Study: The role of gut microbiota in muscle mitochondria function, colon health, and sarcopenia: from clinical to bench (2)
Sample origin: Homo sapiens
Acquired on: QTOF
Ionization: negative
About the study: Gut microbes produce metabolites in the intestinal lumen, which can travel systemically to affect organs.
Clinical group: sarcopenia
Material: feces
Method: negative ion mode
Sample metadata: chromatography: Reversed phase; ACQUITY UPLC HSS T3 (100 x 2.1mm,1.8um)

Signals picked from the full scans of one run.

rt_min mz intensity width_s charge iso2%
3.08 115.077 4.2e2 2 - -
3.08 375.144 3.9e2 2 - -
3.09 97.066 7.6e2 3 - -
3.09 245.035 4.3e2 2 - -
3.09 59.015 3.4e2 3 - -
3.10 285.134 6.8e2 7 - -
3.10 301.176 3.3e2 2 - -
3.11 399.039 7.6e2 4 - -
3.11 107.051 4.9e2 2 - -
3.11 109.030 3.8e2 3 - -
3.12 151.040 9.5e2 3 - -
3.12 237.124 5.1e2 3 - -
3.12 397.186 3.4e2 2 - -
3.12 199.098 2.9e2 6 - -
3.13 435.130 8.8e2 4 - -
3.13 384.934 3.3e2 6 - -
3.13 201.113 9.2e2 4 - -
3.14 375.075 6.9e2 5 - -
3.14 529.155 6.1e2 16 - -
3.14 189.858 3.4e2 19 - -
3.14 201.802 3.2e2 4 - -
3.15 475.087 6.6e2 10 - -
3.15 117.020 3.9e2 18 - -
3.15 197.903 3.4e2 4 - -
3.15 165.913 3.2e2 8 - -
3.16 213.076 3.8e2 4 - -
3.17 411.107 9.7e2 3 - -
3.17 438.126 9.1e2 3 - -
3.17 375.130 9.0e2 2 - -
3.17 255.088 7.5e2 3 - -
3.17 473.099 4.4e2 2 - -
3.17 413.104 4.2e2 2 - -
3.17 195.933 3.2e2 14 - -
3.17 229.098 8.9e2 4 - -
3.17 261.133 3.9e2 3 - -
3.18 311.116 9.8e2 3 - -
3.18 217.108 4.8e2 4 - -
3.19 220.061 6.2e2 7 - -
3.19 165.020 4.4e2 11 - -
3.20 413.156 1.2e3 3 - -
3.20 350.160 6.1e2 3 - -
3.20 386.136 5.5e2 3 - -
3.20 195.067 4.3e2 2 - -
3.20 172.099 3.4e2 3 - -
3.21 287.103 6.3e2 4 - -
3.22 145.862 3.5e2 9 - -
3.23 289.072 3.3e2 2 - -
3.24 231.069 1.3e3 3 - -
3.24 321.147 6.7e2 2 - -
3.25 224.826 3.4e2 14 - -
3.26 307.120 6.5e2 4 - -
3.26 241.107 4.4e2 4 - -
3.27 327.051 6.1e2 2 - -
3.27 567.149 4.9e2 3 - -
3.27 225.113 4.8e2 5 - -
3.27 99.082 3.9e2 7 - -
3.27 482.223 3.6e2 4 - -
3.27 220.846 2.9e2 5 - -
3.27 319.082 1.0e3 3 - -
3.27 203.092 7.3e2 3 - -
3.27 141.017 2.7e2 4 - -
3.28 192.958 6.9e2 17 - -
3.28 381.191 6.4e2 2 - -
3.28 243.081 5.1e2 3 - -
3.29 335.077 1.3e3 6 - -
3.29 137.061 8.8e2 3 - -
3.29 371.229 7.9e2 4 - -
3.29 565.134 6.0e2 8 - -
3.29 199.097 4.2e2 20 - -
3.30 330.203 5.4e2 8 - -
3.30 215.092 5.0e2 9 - -
3.30 135.046 4.4e2 3 - -
3.30 331.045 3.7e2 22 - -
3.31 349.091 3.4e2 2 - -
3.31 319.129 3.3e2 2 - -
3.31 183.030 2.5e2 3 - -
3.32 621.135 5.0e2 2 - -
3.32 648.155 3.9e2 2 - -
3.32 585.159 7.6e2 3 - -
3.32 297.098 4.8e2 2 - -
3.32 179.841 3.9e2 19 - -
3.33 143.071 9.6e2 50 - -
3.33 165.913 3.2e2 7 - -
3.33 197.903 2.7e2 10 - -
3.34 307.122 1.0e3 9 - -
3.34 115.077 6.9e2 2 - -
3.34 281.247 2.5e2 3 - -
3.35 165.020 4.3e2 2 - -
3.36 121.029 6.4e2 5 - -
3.36 139.040 6.2e2 3 - -
3.36 93.035 4.7e2 3 - -
3.36 357.213 4.3e2 2 - -
3.36 131.072 3.9e2 2 - -
3.36 285.928 3.1e2 5 - -
3.36 385.143 2.6e2 3 - -
3.37 257.129 8.9e2 3 - -
3.37 311.881 7.2e2 2 - -
3.37 313.878 5.6e2 2 - -
3.37 117.020 4.3e2 17 - -
3.37 391.137 3.5e2 2 - -
